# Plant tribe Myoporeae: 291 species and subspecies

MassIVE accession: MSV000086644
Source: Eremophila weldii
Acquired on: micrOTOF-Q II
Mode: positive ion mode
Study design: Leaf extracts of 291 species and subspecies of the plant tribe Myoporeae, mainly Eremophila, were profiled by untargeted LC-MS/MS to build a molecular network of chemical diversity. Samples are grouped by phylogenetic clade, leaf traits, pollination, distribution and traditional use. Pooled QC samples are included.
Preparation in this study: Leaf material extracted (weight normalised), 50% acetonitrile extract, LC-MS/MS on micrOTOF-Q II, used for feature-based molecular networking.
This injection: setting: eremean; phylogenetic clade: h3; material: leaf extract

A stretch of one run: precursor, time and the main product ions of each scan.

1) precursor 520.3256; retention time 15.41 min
peak_list = [(86.0956, 11), (104.1063, 83), (105.1112, 5), (184.0732, 100), (185.0794, 6), (292.9769, 5), (502.3151, 9)]

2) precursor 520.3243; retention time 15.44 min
peak_list = [(104.1071, 67), (105.1144, 4), (184.0724, 100), (185.0719, 4), (502.3240, 9)]

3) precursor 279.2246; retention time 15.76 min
peak_list = [(67.0534, 93), (69.0641, 7), (79.0537, 6), (81.0692, 99), (82.0711, 5), (83.0830, 6), (85.0855, 6), (93.0691, 16), (95.0848, 100), (96.0949, 5), (107.0838, 7), (109.0999, 40), (111.0816, 7), (121.0972, 10), (123.1155, 12), (131.0818, 10), (135.1116, 7), (149.1295, 5), (173.1295, 5)]

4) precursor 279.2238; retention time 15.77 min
peak_list = [(67.0537, 79), (69.0738, 6), (79.0528, 9), (81.0692, 100), (83.0469, 3), (91.0511, 7), (93.0699, 10), (95.0853, 80), (96.0885, 7), (97.0622, 3), (107.0835, 10), (109.1011, 23), (110.1027, 4), (121.0988, 7), (123.1151, 10), (135.1161, 11), (137.1310, 5), (161.1270, 4), (173.1271, 4)]

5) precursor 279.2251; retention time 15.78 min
peak_list = [(65.0376, 11), (67.0539, 81), (68.0597, 7), (69.0677, 5), (79.0527, 12), (81.0695, 100), (82.0720, 6), (83.0915, 4), (93.0686, 10), (95.0847, 91), (96.0901, 6), (97.0949, 4), (105.0711, 6), (107.0871, 5), (109.0982, 20), (110.1036, 5), (121.0992, 8), (123.1143, 9), (131.0851, 8), (132.0927, 3), (133.1077, 3), (135.1163, 10), (137.1336, 7), (149.0922, 4), (149.1335, 5), (212.1971, 4)]

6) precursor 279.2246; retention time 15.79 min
peak_list = [(65.0402, 4), (67.0541, 88), (69.0680, 5), (79.0559, 18), (81.0692, 100), (82.0789, 7), (91.0518, 5), (93.0686, 17), (95.0854, 94), (96.0874, 4), (107.0847, 7), (109.1035, 31), (119.0943, 5), (121.1026, 10), (123.1156, 10), (131.0811, 10), (135.0715, 4), (135.1165, 12), (137.1417, 5), (145.0961, 4)]

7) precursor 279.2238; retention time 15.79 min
peak_list = [(65.0400, 5), (67.0536, 97), (68.0560, 6), (69.0711, 6), (79.0559, 14), (81.0687, 100), (82.0714, 6), (83.0471, 3), (83.0841, 6), (91.0532, 8), (93.0708, 10), (95.0854, 76), (96.0882, 3), (97.0672, 4), (105.0712, 3), (107.0874, 8), (109.0994, 37), (119.0834, 4), (121.0987, 9), (123.1175, 7), (135.1138, 8), (163.1690, 4), (173.1320, 5), (174.1370, 4)]

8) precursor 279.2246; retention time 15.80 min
peak_list = [(65.0387, 4), (67.0540, 88), (68.0574, 4), (69.0674, 4), (79.0547, 10), (81.0687, 100), (82.0742, 4), (83.0852, 6), (91.0523, 8), (93.0699, 9), (95.0855, 79), (96.0881, 4), (97.0997, 5), (105.0686, 5), (107.0845, 7), (109.1003, 24), (110.1012, 3), (121.1064, 3), (123.1165, 9), (131.0873, 8), (133.1071, 3), (135.1178, 8), (137.0940, 3), (137.1342, 9), (147.1154, 4), (149.1302, 7), (151.1038, 4), (173.1302, 4)]

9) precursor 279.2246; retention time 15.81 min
peak_list = [(65.0343, 5), (67.0538, 85), (68.0579, 5), (69.0701, 8), (79.0545, 11), (81.0691, 100), (82.0732, 9), (83.0860, 6), (93.0704, 7), (95.0857, 76), (96.0899, 6), (97.0630, 5), (105.0665, 2), (107.0863, 5), (109.1015, 16), (121.1042, 8), (123.1168, 9), (133.1024, 5), (135.1158, 7), (135.1432, 4), (137.1416, 4), (145.1075, 2), (149.1310, 3), (159.1142, 5), (261.2247, 3), (273.2900, 3)]

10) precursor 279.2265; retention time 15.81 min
peak_list = [(67.0539, 76), (68.0576, 3), (69.0678, 8), (79.0553, 12), (81.0688, 100), (82.0744, 4), (83.0844, 5), (91.0520, 4), (93.0699, 13), (95.0848, 79), (96.0860, 8), (107.0859, 12), (108.0901, 3), (109.0621, 4), (109.0995, 28), (117.0716, 3), (119.0864, 5), (121.1045, 9), (123.1195, 8), (131.0887, 3), (133.0999, 5), (135.1151, 4), (137.1326, 5), (149.0913, 3), (149.1323, 6), (159.1202, 3), (173.1305, 3), (187.1475, 3)]

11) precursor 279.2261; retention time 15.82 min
peak_list = [(65.0372, 3), (65.0531, 3), (67.0535, 73), (68.0570, 5), (69.0685, 4), (79.0519, 11), (81.0687, 100), (82.0719, 5), (83.0847, 5), (91.0525, 5), (93.0704, 10), (95.0854, 77), (96.0906, 5), (97.0640, 5), (105.0697, 8), (107.0829, 7), (109.1005, 37), (113.0557, 3), (121.1037, 8), (123.1181, 5), (124.1064, 3), (131.0847, 5), (133.0972, 4), (135.1135, 10), (137.1304, 6), (147.1167, 4), (149.1320, 7), (173.1329, 5)]

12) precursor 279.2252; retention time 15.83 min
peak_list = [(67.0547, 74), (69.0723, 4), (79.0529, 13), (81.0699, 100), (82.0743, 3), (83.0881, 5), (91.0580, 4), (93.0692, 14), (95.0849, 76), (96.0876, 7), (97.0785, 3), (107.0857, 10), (109.1021, 18), (117.0662, 4), (119.0857, 6), (121.1017, 8), (123.1188, 4), (131.0872, 3), (133.0999, 4), (135.1127, 3), (137.1312, 4), (145.0991, 4), (147.1166, 3), (149.0904, 3), (149.1266, 3), (150.0995, 3), (173.1307, 3)]

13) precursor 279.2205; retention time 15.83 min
peak_list = [(65.0406, 4), (67.0543, 90), (68.0574, 7), (69.0704, 8), (79.0536, 5), (81.0701, 100), (82.0730, 4), (83.0853, 9), (93.0708, 22), (95.0860, 74), (96.0889, 8), (97.0966, 4), (105.0728, 7), (107.0877, 10), (109.1000, 38), (117.0732, 4), (121.1034, 14), (122.1030, 4), (123.1114, 7), (131.0834, 6), (135.1172, 5), (137.0985, 4), (137.1330, 8), (138.1368, 4), (145.1051, 4), (149.1262, 9), (159.1242, 3), (173.1325, 6)]

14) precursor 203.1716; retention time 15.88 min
peak_list = [(67.0548, 13), (69.0701, 9), (79.0546, 23), (81.0696, 27), (91.0562, 28), (93.0695, 29), (95.0848, 48), (105.0684, 100), (106.0736, 6), (107.0850, 26), (109.0996, 13), (117.0709, 7), (119.0863, 35), (121.1059, 11), (123.1175, 8), (131.0824, 12), (131.1060, 7), (133.1010, 34), (135.1133, 5), (145.1013, 8), (147.1162, 60), (148.1207, 10), (149.1326, 5), (159.1174, 11), (161.1392, 7), (162.1316, 8), (173.1296, 6)]

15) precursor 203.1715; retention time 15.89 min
peak_list = [(67.0538, 29), (69.0699, 10), (77.0382, 10), (79.0543, 19), (81.0694, 34), (82.0732, 6), (91.0560, 44), (93.0713, 21), (94.0697, 5), (95.0852, 34), (105.0699, 100), (107.0839, 20), (109.1000, 24), (117.0688, 5), (118.0817, 4), (119.0860, 58), (120.0873, 6), (121.0987, 14), (131.0875, 10), (133.0997, 41), (134.1074, 6), (135.1152, 5), (145.0993, 14), (147.1179, 58), (148.1228, 6), (159.1154, 7), (161.1333, 17), (175.1487, 6)]

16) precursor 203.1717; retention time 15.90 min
peak_list = [(67.0541, 14), (69.0699, 11), (77.0392, 7), (79.0541, 16), (81.0683, 31), (91.0548, 44), (92.0569, 5), (93.0689, 24), (95.0857, 26), (105.0695, 100), (106.0725, 11), (107.0848, 22), (109.1001, 21), (117.0715, 6), (119.0855, 53), (121.1030, 11), (123.1150, 4), (131.0860, 8), (133.1009, 41), (134.1070, 4), (135.1171, 5), (145.1010, 12), (147.1162, 65), (148.1218, 7), (159.1202, 6), (160.1252, 8), (161.1330, 12), (175.1455, 5)]

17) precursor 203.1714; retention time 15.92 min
peak_list = [(67.0534, 23), (69.0700, 10), (77.0381, 6), (79.0538, 19), (81.0689, 32), (91.0538, 44), (92.0560, 5), (93.0697, 17), (95.0860, 30), (105.0695, 100), (106.0736, 12), (107.0854, 17), (109.1013, 21), (117.0708, 7), (119.0855, 64), (120.0919, 6), (121.1005, 12), (123.1161, 5), (131.0847, 6), (133.1005, 44), (135.1166, 5), (145.1024, 11), (147.1169, 57), (148.1198, 9), (159.1145, 8), (160.1250, 5), (161.1313, 15), (175.1473, 6)]

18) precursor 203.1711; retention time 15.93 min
peak_list = [(67.0540, 19), (69.0693, 11), (77.0378, 6), (79.0537, 17), (81.0694, 25), (91.0543, 41), (92.0577, 5), (93.0693, 24), (95.0856, 27), (105.0699, 100), (106.0729, 8), (107.0855, 20), (109.1019, 17), (117.0699, 6), (119.0853, 53), (120.0899, 5), (121.1002, 10), (131.0857, 9), (133.1008, 41), (134.1046, 6), (135.1181, 4), (145.1011, 11), (147.1168, 53), (148.1206, 7), (159.1165, 5), (160.1237, 4), (161.1317, 14), (175.1483, 4)]

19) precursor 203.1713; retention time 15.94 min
peak_list = [(67.0539, 19), (69.0693, 10), (77.0388, 4), (79.0536, 14), (81.0691, 25), (91.0543, 41), (93.0693, 20), (95.0853, 24), (103.0542, 4), (105.0699, 100), (106.0731, 9), (107.0855, 17), (109.1013, 19), (117.0689, 5), (119.0852, 54), (120.0904, 4), (121.1007, 12), (131.0859, 9), (133.1009, 46), (134.1047, 4), (135.1154, 4), (145.1017, 10), (147.1173, 58), (148.1204, 7), (159.1151, 6), (160.1231, 6), (161.1320, 16), (175.1473, 5)]

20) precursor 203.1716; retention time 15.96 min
peak_list = [(67.0539, 16), (69.0693, 9), (77.0384, 3), (79.0545, 13), (81.0697, 22), (91.0544, 38), (93.0695, 19), (95.0855, 24), (105.0698, 100), (106.0734, 7), (107.0852, 16), (109.1011, 16), (117.0687, 5), (119.0856, 50), (120.0887, 5), (121.1016, 10), (123.1169, 4), (131.0855, 7), (133.1010, 45), (134.1060, 4), (135.1171, 4), (145.1009, 9), (147.1170, 51), (148.1202, 6), (159.1160, 5), (160.1234, 5), (161.1313, 14), (175.1469, 4)]

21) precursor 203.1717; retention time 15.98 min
peak_list = [(67.0539, 17), (69.0692, 11), (77.0389, 4), (79.0536, 17), (81.0698, 26), (91.0543, 43), (92.0583, 4), (93.0698, 18), (95.0852, 26), (105.0698, 100), (106.0733, 9), (107.0863, 17), (109.1006, 17), (117.0709, 7), (119.0859, 57), (120.0902, 5), (121.1013, 11), (131.0854, 8), (133.1017, 46), (134.1051, 6), (135.1158, 5), (145.1014, 12), (147.1171, 53), (148.1216, 7), (159.1167, 7), (160.1246, 4), (161.1331, 14), (175.1479, 4)]

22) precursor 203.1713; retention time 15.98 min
peak_list = [(67.0542, 17), (69.0692, 9), (77.0385, 4), (79.0532, 16), (81.0701, 22), (91.0545, 39), (93.0698, 20), (95.0858, 26), (105.0700, 100), (106.0735, 8), (107.0850, 14), (109.1006, 19), (117.0685, 6), (119.0854, 57), (120.0917, 5), (121.1022, 9), (123.1176, 3), (131.0864, 7), (133.1012, 44), (134.1054, 3), (135.1154, 4), (145.1006, 9), (147.1174, 51), (148.1215, 6), (159.1187, 5), (160.1242, 3), (161.1322, 12), (175.1480, 5)]

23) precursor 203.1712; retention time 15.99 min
peak_list = [(67.0543, 19), (69.0694, 12), (77.0379, 5), (79.0540, 14), (81.0695, 24), (91.0540, 42), (93.0695, 18), (95.0854, 22), (105.0696, 100), (106.0729, 8), (107.0852, 17), (109.1011, 18), (117.0706, 7), (119.0857, 55), (120.0887, 4), (121.1022, 11), (123.1169, 5), (131.0869, 8), (133.1013, 43), (134.1061, 5), (135.1169, 3), (145.1010, 10), (147.1170, 49), (148.1208, 7), (159.1180, 4), (160.1237, 5), (161.1323, 15), (175.1489, 4)]

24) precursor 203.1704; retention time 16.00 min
peak_list = [(67.0536, 18), (69.0693, 9), (77.0380, 5), (79.0539, 16), (81.0693, 26), (91.0540, 38), (93.0699, 18), (95.0858, 25), (105.0696, 100), (106.0740, 8), (107.0856, 16), (109.1013, 16), (117.0699, 6), (119.0851, 52), (120.0898, 5), (121.1010, 11), (131.0851, 6), (132.0902, 3), (133.1010, 43), (134.1051, 5), (135.1178, 3), (145.1012, 10), (147.1170, 54), (148.1212, 6), (159.1176, 4), (160.1252, 4), (161.1313, 14), (175.1480, 4)]

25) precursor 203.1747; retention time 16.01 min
peak_list = [(67.0536, 18), (69.0696, 10), (77.0383, 4), (79.0536, 13), (81.0699, 24), (91.0545, 43), (93.0700, 20), (95.0856, 25), (105.0700, 100), (106.0734, 8), (107.0862, 17), (109.1015, 19), (117.0707, 4), (119.0855, 56), (120.0906, 5), (121.1012, 10), (123.1177, 4), (131.0847, 7), (133.1012, 44), (134.1060, 4), (145.1009, 12), (147.1165, 56), (148.1229, 5), (159.1187, 5), (160.1234, 4), (161.1324, 13), (173.1307, 4), (175.1464, 4)]

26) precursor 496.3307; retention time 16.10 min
peak_list = [(86.0946, 4), (104.0626, 3), (104.1067, 43), (124.9984, 3), (184.0725, 100), (185.0754, 5), (478.3185, 4)]

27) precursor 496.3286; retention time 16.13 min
peak_list = [(86.0955, 10), (104.1067, 82), (184.0744, 100), (185.0750, 6), (223.1472, 3), (313.2712, 6), (478.3306, 11), (496.3337, 47)]

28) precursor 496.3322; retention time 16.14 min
peak_list = [(60.0851, 3), (86.0960, 3), (104.0679, 3), (104.1075, 72), (105.1072, 6), (127.0793, 3), (184.0730, 100), (185.0772, 9), (227.1782, 3), (267.1609, 3), (313.2686, 3), (478.3131, 6)]

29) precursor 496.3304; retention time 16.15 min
peak_list = [(86.0964, 3), (104.1080, 68), (105.1075, 6), (184.0730, 100), (185.0757, 6), (258.1067, 4), (278.2490, 2), (478.3464, 5), (496.3362, 31)]

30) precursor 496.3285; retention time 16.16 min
peak_list = [(86.0983, 7), (104.1074, 64), (105.1112, 3), (125.0001, 2), (184.0727, 100), (184.1504, 2), (185.0736, 7), (258.1096, 4), (259.0909, 5), (313.2668, 3), (478.3234, 7), (496.3345, 37)]

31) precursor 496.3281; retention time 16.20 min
peak_list = [(86.0954, 9), (104.1070, 75), (105.1137, 4), (184.0731, 100), (185.0829, 4), (258.1133, 2), (313.2746, 4), (314.2722, 2), (478.3270, 8), (478.4003, 3), (496.3336, 39)]

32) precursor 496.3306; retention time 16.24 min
peak_list = [(86.0943, 11), (104.1069, 80), (105.1094, 3), (108.1141, 2), (124.9994, 3), (184.0727, 100), (185.0776, 4), (258.1062, 3), (313.2629, 3), (420.2990, 2), (478.3329, 7), (479.3504, 2), (496.3375, 48)]

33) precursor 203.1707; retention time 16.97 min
peak_list = [(67.0546, 17), (69.0696, 15), (77.0371, 11), (79.0533, 33), (81.0698, 74), (83.0840, 7), (91.0549, 45), (93.0703, 100), (95.0847, 49), (95.1151, 8), (105.0692, 65), (106.0723, 16), (107.0873, 53), (109.1002, 40), (119.0839, 66), (120.0846, 9), (121.0996, 79), (123.1189, 6), (131.0859, 9), (132.0940, 8), (133.1044, 28), (135.1145, 16), (145.1059, 11), (147.1151, 50), (149.1314, 9), (159.1154, 7), (161.1319, 29), (162.1839, 7)]

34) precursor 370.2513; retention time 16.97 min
peak_list = [(81.0682, 19), (83.0462, 9), (91.0550, 12), (93.0693, 100), (94.0708, 10), (95.0484, 28), (95.0845, 6), (109.0646, 6), (123.1157, 15)]

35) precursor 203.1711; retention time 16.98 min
peak_list = [(67.0543, 25), (69.0669, 17), (77.0360, 14), (79.0537, 34), (80.0546, 6), (81.0698, 70), (91.0541, 52), (93.0696, 73), (95.0854, 79), (105.0704, 100), (106.0718, 15), (107.0845, 67), (108.0896, 6), (109.1003, 72), (117.0682, 8), (119.0863, 78), (120.0894, 11), (121.1013, 72), (122.1035, 6), (123.1151, 10), (133.1012, 37), (135.1156, 7), (145.1003, 14), (147.1177, 60), (147.1744, 6), (149.1271, 9), (159.1148, 9), (161.1329, 32)]

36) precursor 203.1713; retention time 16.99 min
peak_list = [(67.0539, 36), (69.0699, 13), (77.0377, 16), (79.0533, 22), (81.0687, 59), (91.0545, 40), (92.0595, 7), (93.0684, 52), (94.0758, 7), (95.0856, 67), (96.0894, 6), (105.0696, 100), (106.0736, 11), (107.0847, 47), (109.0999, 45), (119.0853, 67), (120.0872, 10), (121.0996, 29), (133.1004, 38), (134.1087, 4), (145.0984, 6), (147.1157, 46), (148.1215, 6), (159.1108, 4), (160.1201, 5), (161.1326, 29), (162.1326, 6), (175.1501, 5)]

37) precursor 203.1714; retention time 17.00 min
peak_list = [(67.0540, 33), (69.0708, 9), (77.0376, 6), (79.0528, 29), (81.0688, 49), (83.0841, 5), (91.0536, 50), (92.0560, 6), (93.0704, 50), (95.0853, 81), (96.0875, 5), (105.0706, 100), (106.0721, 9), (107.0853, 53), (109.1010, 54), (117.0701, 6), (119.0856, 86), (120.0879, 6), (121.1011, 31), (123.1185, 7), (131.0856, 5), (133.1019, 45), (134.1043, 7), (145.0992, 8), (147.1157, 59), (148.1197, 9), (161.1338, 26), (162.1380, 7)]

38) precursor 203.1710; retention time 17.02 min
peak_list = [(67.0541, 32), (69.0704, 18), (77.0382, 9), (79.0535, 28), (81.0692, 46), (91.0543, 46), (93.0699, 51), (95.0853, 78), (96.0883, 7), (105.0698, 100), (106.0733, 8), (107.0857, 54), (109.1012, 51), (110.1071, 5), (117.0680, 5), (119.0847, 80), (120.0885, 8), (121.1009, 28), (123.1174, 15), (133.1009, 38), (134.1055, 6), (135.1149, 5), (145.1009, 8), (147.1176, 59), (148.1199, 7), (161.1327, 27), (162.1345, 7), (175.1460, 5)]

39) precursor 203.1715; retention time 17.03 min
peak_list = [(65.0382, 5), (67.0546, 28), (69.0684, 11), (77.0378, 10), (79.0529, 30), (81.0694, 42), (91.0541, 40), (92.0552, 4), (93.0694, 54), (95.0848, 88), (96.0878, 6), (105.0697, 100), (106.0737, 9), (107.0849, 49), (108.0873, 5), (109.1015, 44), (117.0709, 5), (119.0852, 75), (121.1012, 23), (123.1151, 9), (133.1006, 43), (134.1073, 4), (135.1166, 6), (145.1030, 5), (147.1168, 53), (148.1209, 8), (161.1324, 25), (162.1358, 4)]

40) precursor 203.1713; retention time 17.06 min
peak_list = [(67.0540, 39), (69.0692, 15), (77.0374, 14), (79.0538, 23), (81.0693, 50), (91.0537, 46), (93.0695, 54), (95.0857, 68), (96.0879, 6), (103.0531, 5), (105.0697, 100), (106.0747, 8), (107.0853, 46), (109.1016, 49), (110.1027, 7), (117.0708, 5), (119.0859, 68), (120.0877, 5), (121.1013, 23), (123.1167, 7), (131.0845, 6), (133.1014, 40), (134.1079, 6), (135.1166, 8), (145.1024, 8), (147.1160, 63), (148.1208, 9), (161.1320, 26)]

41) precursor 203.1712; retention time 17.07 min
peak_list = [(65.0370, 4), (67.0540, 39), (69.0696, 12), (77.0373, 10), (79.0539, 22), (81.0690, 49), (91.0545, 46), (93.0694, 53), (94.0732, 4), (95.0855, 79), (96.0892, 6), (105.0701, 100), (106.0750, 11), (107.0856, 41), (109.1007, 48), (110.1042, 5), (119.0855, 77), (120.0891, 10), (121.1010, 25), (123.1172, 8), (131.0886, 5), (133.1015, 40), (135.1173, 6), (145.1000, 10), (147.1169, 55), (148.1216, 7), (161.1323, 35), (162.1384, 4)]

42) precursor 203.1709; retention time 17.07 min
peak_list = [(67.0542, 36), (69.0697, 10), (77.0382, 12), (79.0538, 27), (81.0696, 51), (83.0859, 5), (91.0548, 47), (93.0697, 61), (95.0851, 91), (96.0894, 8), (103.0522, 4), (105.0702, 100), (106.0752, 7), (107.0851, 53), (109.1009, 54), (119.0849, 85), (120.0879, 9), (121.1009, 29), (123.1165, 12), (131.0837, 6), (133.1011, 49), (135.1176, 9), (145.1013, 10), (146.1089, 4), (147.1183, 66), (148.1192, 8), (159.1180, 5), (161.1331, 30)]

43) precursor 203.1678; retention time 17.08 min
peak_list = [(65.0376, 7), (67.0542, 27), (69.0679, 12), (77.0362, 9), (79.0546, 25), (80.0583, 6), (81.0695, 55), (91.0543, 44), (93.0695, 52), (95.0849, 77), (96.0894, 7), (105.0697, 100), (106.0712, 10), (107.0851, 54), (108.0887, 6), (109.1018, 47), (119.0860, 71), (120.0913, 4), (121.1010, 23), (122.1025, 4), (123.1196, 11), (131.0823, 7), (133.1008, 40), (135.1198, 4), (145.0995, 8), (147.1165, 59), (148.1184, 6), (161.1319, 34)]

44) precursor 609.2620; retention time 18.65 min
peak_list = [(591.4683, 100)]

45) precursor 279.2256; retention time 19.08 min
peak_list = [(67.0539, 75), (69.0664, 7), (71.0933, 5), (79.0532, 18), (81.0690, 100), (83.0518, 5), (85.1007, 5), (91.0527, 6), (95.0863, 57), (96.0897, 8), (97.0977, 7), (105.0727, 9), (107.0867, 9), (109.1009, 38), (110.1008, 5), (121.1004, 5), (123.1176, 19), (131.0809, 5), (137.1392, 8), (149.1553, 5)]

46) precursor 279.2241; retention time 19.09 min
peak_list = [(67.0543, 92), (68.0554, 5), (79.0553, 11), (80.0631, 5), (81.0696, 100), (82.0706, 12), (83.0845, 5), (91.0552, 6), (93.0714, 11), (95.0856, 66), (107.0873, 10), (109.0641, 9), (109.1000, 59), (110.1057, 4), (119.0860, 7), (121.1061, 5), (123.1174, 28), (131.0819, 5), (135.1184, 5), (137.1148, 5), (161.1342, 9), (166.1205, 5), (188.1536, 5), (205.1711, 5)]

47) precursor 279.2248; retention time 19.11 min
peak_list = [(67.0535, 86), (68.0556, 6), (69.0710, 10), (69.0997, 3), (79.0527, 17), (81.0695, 100), (82.0713, 15), (83.0843, 9), (91.0525, 4), (93.0686, 11), (95.0852, 88), (96.0885, 7), (97.0330, 4), (97.1017, 4), (98.1039, 3), (105.0723, 6), (107.0835, 7), (109.1013, 38), (110.1059, 6), (119.0822, 5), (121.1029, 7), (123.1160, 16), (135.1166, 5), (147.1172, 6), (149.0964, 5), (149.1331, 4), (163.1393, 5), (195.1306, 4)]

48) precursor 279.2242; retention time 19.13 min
peak_list = [(65.0456, 3), (67.0540, 81), (67.0977, 3), (68.0550, 4), (69.0698, 3), (79.0536, 7), (81.0693, 100), (82.0714, 8), (83.0837, 6), (85.0660, 3), (91.0532, 3), (93.0677, 11), (95.0855, 75), (96.0898, 4), (97.0988, 3), (107.0839, 10), (109.1008, 40), (110.1073, 4), (119.0861, 7), (121.1001, 5), (123.0830, 6), (123.1169, 20), (133.0982, 3), (135.1171, 7), (137.1396, 5), (145.1002, 4), (159.1178, 3), (201.0737, 4)]

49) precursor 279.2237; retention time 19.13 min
peak_list = [(67.0548, 64), (68.0585, 6), (69.0700, 11), (79.0559, 10), (81.0702, 99), (82.0722, 12), (83.0853, 3), (93.0727, 6), (95.0863, 100), (96.0903, 6), (97.1037, 4), (107.0874, 10), (109.1025, 39), (110.1051, 9), (119.0835, 8), (121.1003, 5), (123.0823, 3), (123.1161, 22), (131.0851, 3), (132.1079, 4), (135.1184, 4), (137.1321, 6), (147.1166, 4), (149.1011, 5), (151.1116, 3), (159.1132, 4), (173.1322, 6), (187.1443, 3)]

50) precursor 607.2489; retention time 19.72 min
peak_list = [(547.2407, 15), (547.2974, 12), (548.2506, 11), (607.2536, 100)]

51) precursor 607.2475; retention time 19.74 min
peak_list = [(180.0751, 7), (547.2322, 21), (548.2274, 5), (607.2552, 100)]
